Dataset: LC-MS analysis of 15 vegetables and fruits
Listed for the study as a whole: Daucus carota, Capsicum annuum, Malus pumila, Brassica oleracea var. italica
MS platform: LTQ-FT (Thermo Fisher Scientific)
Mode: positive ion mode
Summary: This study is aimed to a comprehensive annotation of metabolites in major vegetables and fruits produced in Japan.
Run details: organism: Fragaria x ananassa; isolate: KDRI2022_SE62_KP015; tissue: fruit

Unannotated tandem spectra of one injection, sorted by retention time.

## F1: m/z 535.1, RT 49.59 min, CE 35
287.1 | 100

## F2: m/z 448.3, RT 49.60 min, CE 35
430.1 | 100
219.1 | 76
237.0 | 73
319.1 | 50
309.8 | 43
307.0 | 33
301.2 | 32
343.2 | 30
322.4 | 30
375.5 | 28
143.0 | 24
345.9 | 21
406.3 | 21
398.7 | 16
433.3 | 15
233.1 | 15
391.3 | 14
393.2 | 14
350.0 | 14
313.1 | 14
389.7 | 13
342.6 | 13
420.3 | 13
402.2 | 13
291.1 | 12
359.8 | 11
130.2 | 11
133.2 | 11
367.2 | 11
305.2 | 10
373.8 | 10
412.6 | 10
386.4 | 10
363.4 | 9
255.0 | 9
299.1 | 9

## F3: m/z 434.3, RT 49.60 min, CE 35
272.1 | 100
271.0 | 34
416.4 | 29
254.8 | 7
371.1 | 7
417.2 | 7
399.3 | 5
389.2 | 5
410.1 | 4
236.1 | 4

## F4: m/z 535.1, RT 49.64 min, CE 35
287.1 | 100

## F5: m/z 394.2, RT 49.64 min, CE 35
214.9 | 100
376.2 | 51
377.0 | 40
197.2 | 18
179.1 | 11
385.0 | 7
368.1 | 4

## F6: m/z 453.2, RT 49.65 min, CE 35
291.1 | 100
203.1 | 5
273.2 | 4

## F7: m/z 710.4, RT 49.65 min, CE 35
657.2 | 100
234.9 | 7
292.9 | 5
381.1 | 4

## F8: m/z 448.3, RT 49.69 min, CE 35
430.2 | 100
417.3 | 61
191.0 | 50
386.4 | 50
367.3 | 49
219.0 | 49
324.6 | 48
312.1 | 41
286.3 | 40
412.3 | 38
375.1 | 38
271.2 | 36
391.2 | 36
376.7 | 34
278.4 | 34
431.5 | 34
311.0 | 33
283.1 | 32
301.2 | 30
332.2 | 29
254.9 | 26
439.1 | 25
184.9 | 21
198.1 | 20
394.1 | 19
165.1 | 18
418.1 | 17
163.1 | 15
341.4 | 15
361.2 | 14
434.3 | 13
195.1 | 13
180.9 | 13
398.8 | 10
388.1 | 9
229.1 | 8

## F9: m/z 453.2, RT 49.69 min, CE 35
291.1 | 100

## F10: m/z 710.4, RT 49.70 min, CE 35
657.1 | 100
249.0 | 4

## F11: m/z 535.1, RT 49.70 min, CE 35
287.1 | 100

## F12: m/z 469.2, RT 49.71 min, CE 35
307.1 | 100
451.2 | 6

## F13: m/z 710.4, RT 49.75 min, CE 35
657.3 | 100
234.9 | 8
656.6 | 7
381.1 | 6
337.2 | 5
249.0 | 5
695.7 | 5
292.7 | 4
615.1 | 4

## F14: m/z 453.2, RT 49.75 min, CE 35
291.2 | 100
203.0 | 5

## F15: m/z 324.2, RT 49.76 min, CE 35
268.1 | 100

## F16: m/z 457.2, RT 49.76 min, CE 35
413.3 | 100
209.1 | 84
295.2 | 71
191.1 | 54
439.4 | 49
438.5 | 46
294.4 | 45
305.1 | 31
411.4 | 19
397.3 | 17
398.3 | 16
299.2 | 14
406.2 | 12
233.3 | 10
311.3 | 9
426.2 | 9
183.2 | 8
442.5 | 8
421.1 | 8
383.2 | 8
313.4 | 7
369.6 | 7
144.9 | 6
358.4 | 6
148.8 | 6
425.2 | 6
211.2 | 6
376.0 | 6
420.1 | 6
267.1 | 5
403.4 | 5
399.3 | 5
368.2 | 5
363.5 | 4
296.2 | 4

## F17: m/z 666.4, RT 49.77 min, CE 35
613.2 | 100
497.2 | 13
279.0 | 8
235.0 | 8
455.2 | 5

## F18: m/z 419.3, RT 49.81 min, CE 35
401.1 | 100
221.0 | 55
345.1 | 47
238.9 | 31
270.9 | 28
256.9 | 24
356.2 | 22
382.9 | 22
391.2 | 17
149.1 | 16
342.0 | 14
341.2 | 12
203.2 | 12
142.9 | 11
347.1 | 11
373.9 | 11
358.9 | 10
327.2 | 10
273.3 | 9
410.0 | 9
377.4 | 9
274.6 | 9
355.2 | 9
323.3 | 9
335.1 | 8
234.1 | 8
184.3 | 8
403.1 | 7
161.2 | 7
361.2 | 7
387.1 | 7
269.2 | 7
376.2 | 7
313.4 | 7
241.8 | 6
338.0 | 6

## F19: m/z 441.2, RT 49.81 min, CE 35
289.0 | 100
397.2 | 65
203.1 | 52
261.2 | 50
279.2 | 48
423.3 | 20
381.2 | 8
321.3 | 8
355.1 | 5
263.1 | 5
184.9 | 4
351.4 | 4

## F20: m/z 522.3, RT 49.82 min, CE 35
363.5 | 100
490.1 | 99
475.9 | 88
273.0 | 87
504.3 | 75
486.2 | 74
364.6 | 48
275.2 | 45
477.2 | 44
390.3 | 39
274.0 | 35
468.2 | 35
333.5 | 34
422.5 | 34
458.3 | 34
290.2 | 32
239.1 | 31
403.5 | 30
209.0 | 29
271.1 | 26
495.2 | 25
484.5 | 25
237.2 | 22
478.3 | 20
437.6 | 20
366.9 | 19
379.3 | 18
381.5 | 18
205.4 | 17
286.2 | 17
505.4 | 16
345.3 | 16
412.2 | 15
184.1 | 15
192.8 | 14
469.5 | 14

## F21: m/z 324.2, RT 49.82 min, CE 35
268.1 | 100

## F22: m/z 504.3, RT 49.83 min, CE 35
451.0 | 100
458.4 | 5

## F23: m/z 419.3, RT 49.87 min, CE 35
239.0 | 100
401.0 | 69
221.1 | 58
400.3 | 19
143.0 | 17
383.3 | 17
347.2 | 16
256.9 | 11
203.2 | 11
364.9 | 8
366.1 | 4
305.0 | 4
182.9 | 4

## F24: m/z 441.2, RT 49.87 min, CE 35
203.1 | 100
261.1 | 94
279.2 | 58
289.2 | 27
397.2 | 17
423.4 | 17
321.2 | 9
381.3 | 4

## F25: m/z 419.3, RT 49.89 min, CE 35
401.4 | 100
402.2 | 81
240.0 | 45
403.1 | 43
353.3 | 41
221.8 | 41
143.1 | 36
357.1 | 30
384.1 | 28
376.4 | 22
169.1 | 18
242.4 | 16
143.9 | 14
374.5 | 12
333.3 | 12
193.0 | 12
405.7 | 11
339.4 | 11
162.4 | 11
250.1 | 11
251.0 | 10
257.9 | 10
396.9 | 10
309.5 | 10
314.2 | 9
360.2 | 9
389.1 | 8
392.0 | 8
363.0 | 8
265.1 | 8
203.2 | 8
254.1 | 8
237.2 | 7
289.2 | 7
371.2 | 7
204.3 | 7

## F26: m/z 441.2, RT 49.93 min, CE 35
203.0 | 100
261.2 | 95
279.2 | 54
423.3 | 12
321.2 | 7
397.3 | 6
381.4 | 5

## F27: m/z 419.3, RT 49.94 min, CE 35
401.9 | 100
357.0 | 32
402.5 | 29
258.0 | 26
221.2 | 24
240.2 | 23
222.2 | 21
239.3 | 18
356.2 | 16
384.1 | 15
143.0 | 15
156.9 | 14
191.2 | 12
413.9 | 12
168.9 | 11
371.1 | 11
385.1 | 11
186.0 | 11
291.2 | 11
265.1 | 10
288.1 | 10
316.8 | 10
338.7 | 10
183.1 | 9
203.3 | 9
309.3 | 9
299.3 | 8
282.9 | 8
305.3 | 7
257.0 | 7
347.3 | 7
346.1 | 7
367.3 | 6
125.1 | 6
345.5 | 6
204.3 | 6

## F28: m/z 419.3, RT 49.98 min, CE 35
402.0 | 100
357.1 | 67
240.0 | 64
384.2 | 64
222.1 | 51
239.0 | 47
257.7 | 41
306.0 | 30
338.3 | 23
143.0 | 22
132.0 | 21
366.3 | 20
299.3 | 20
333.2 | 19
376.1 | 17
221.3 | 15
393.2 | 15
339.4 | 13
379.3 | 13
300.3 | 12
265.1 | 11
274.0 | 10
297.3 | 9
419.4 | 9
410.1 | 9
317.1 | 9
204.5 | 9
363.3 | 9
372.3 | 8
261.0 | 8
329.1 | 8
249.3 | 7
169.0 | 7
275.3 | 7
392.3 | 6
332.2 | 6

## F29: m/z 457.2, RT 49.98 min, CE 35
295.3 | 100
439.1 | 51
337.0 | 40
277.1 | 30
403.1 | 27
317.1 | 27
366.9 | 24
356.9 | 22
323.2 | 19
400.5 | 19
397.3 | 17
293.2 | 14
412.6 | 14
180.2 | 13
398.9 | 12
256.9 | 10
413.3 | 10
313.1 | 10
398.3 | 9
191.0 | 9
259.1 | 9
285.1 | 9
387.0 | 8
289.1 | 7
327.0 | 7
144.9 | 7
328.8 | 6
430.3 | 5
150.9 | 5
232.0 | 4

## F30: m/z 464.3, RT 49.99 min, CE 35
447.3 | 100
221.1 | 99
239.1 | 45
303.1 | 41
143.1 | 40
203.1 | 28
383.1 | 27
446.2 | 21
401.0 | 21
157.0 | 16
304.9 | 11
135.2 | 10
147.1 | 10
257.1 | 10
249.0 | 10
378.6 | 8
419.0 | 8
260.8 | 8
321.3 | 7
455.8 | 7
421.6 | 7
201.1 | 6
372.7 | 5
215.2 | 5
301.0 | 5
294.1 | 5
189.2 | 4
268.3 | 4

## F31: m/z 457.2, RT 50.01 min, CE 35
295.2 | 100
337.1 | 58
439.3 | 38
397.0 | 27
413.4 | 17
277.3 | 16
333.3 | 13
411.4 | 13
348.2 | 12
253.1 | 9
202.9 | 8
367.1 | 7
421.6 | 6
307.2 | 5
375.4 | 4
317.2 | 4
269.1 | 4
412.6 | 4

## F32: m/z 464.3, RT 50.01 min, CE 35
221.1 | 100
447.4 | 95
239.0 | 74
143.0 | 45
203.2 | 39
303.1 | 26
383.2 | 18
401.1 | 15
146.9 | 14
160.9 | 12
133.0 | 10
163.1 | 10
418.7 | 9
157.0 | 8
135.0 | 7
421.3 | 6
344.3 | 6
175.1 | 6
223.1 | 6
400.5 | 5
373.2 | 5
312.1 | 4
446.5 | 4
365.5 | 4
291.2 | 4
288.4 | 4
429.3 | 4
455.6 | 4

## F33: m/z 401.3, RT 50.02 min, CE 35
384.2 | 100
366.2 | 33
385.2 | 18
222.1 | 10
348.2 | 8
357.1 | 8
320.8 | 7
224.0 | 7
314.5 | 6
238.9 | 5
122.9 | 5
339.3 | 5
259.8 | 5
336.4 | 5
330.1 | 4
234.9 | 4
231.1 | 4
386.3 | 4

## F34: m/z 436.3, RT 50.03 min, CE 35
379.2 | 100
354.3 | 94
339.3 | 80
391.3 | 63
417.3 | 56
199.0 | 54
418.4 | 51
372.4 | 46
422.1 | 41
376.2 | 39
274.1 | 34
234.1 | 34
237.2 | 31
137.3 | 29
295.2 | 28
332.1 | 26
419.3 | 26
365.2 | 25
124.9 | 20
307.3 | 17
362.2 | 16
153.2 | 14
400.7 | 13
404.4 | 12

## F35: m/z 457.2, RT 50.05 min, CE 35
295.2 | 100
337.2 | 73
439.4 | 51
397.2 | 50
427.1 | 23
173.2 | 13
335.2 | 10
351.4 | 7
221.2 | 6
286.2 | 6
267.3 | 6
327.3 | 5

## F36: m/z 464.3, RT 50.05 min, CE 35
221.1 | 100
447.3 | 64
203.2 | 60
239.0 | 54
383.2 | 44
143.0 | 43
400.9 | 14
161.1 | 12
419.0 | 9
256.9 | 9
347.1 | 8
303.1 | 7
292.2 | 7
304.9 | 6
421.4 | 5
163.2 | 5
147.0 | 5
441.2 | 4

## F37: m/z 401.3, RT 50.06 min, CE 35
384.1 | 100
366.3 | 35
330.3 | 11
385.0 | 11
204.1 | 7
348.3 | 6
342.2 | 5
380.3 | 5
326.2 | 5
372.4 | 5
324.3 | 5
288.2 | 4
189.9 | 4

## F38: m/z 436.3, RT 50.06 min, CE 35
418.3 | 100
393.2 | 85
424.3 | 59
346.0 | 58
232.4 | 54
393.8 | 40
272.4 | 35
222.4 | 33
326.3 | 27
409.1 | 25
340.2 | 16
181.0 | 14
406.6 | 13
408.1 | 10
387.2 | 10
288.4 | 9
146.8 | 9
401.4 | 9
226.5 | 7
151.0 | 6
140.7 | 6
143.0 | 5
378.6 | 5

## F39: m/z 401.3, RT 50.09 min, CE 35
384.1 | 100
366.1 | 20
385.2 | 18
348.2 | 14
330.3 | 9
222.2 | 8
223.0 | 8
339.2 | 8
336.0 | 6
360.3 | 6
354.2 | 6
387.4 | 6
204.2 | 5
305.2 | 5
320.2 | 4

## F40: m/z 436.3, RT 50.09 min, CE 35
418.1 | 100
427.1 | 29
401.0 | 27
362.1 | 19
337.1 | 17
218.2 | 16
364.3 | 16
355.2 | 15
350.1 | 13
272.1 | 13
308.2 | 12
351.7 | 12
393.6 | 12
342.3 | 11
270.2 | 11
273.0 | 10
419.2 | 10
211.4 | 8
331.1 | 8
246.1 | 7
297.2 | 7
404.6 | 7
221.3 | 7
372.8 | 6
333.3 | 6
392.3 | 6
148.1 | 5
310.2 | 5
409.1 | 5
274.1 | 5
132.0 | 5
319.3 | 4
260.2 | 4
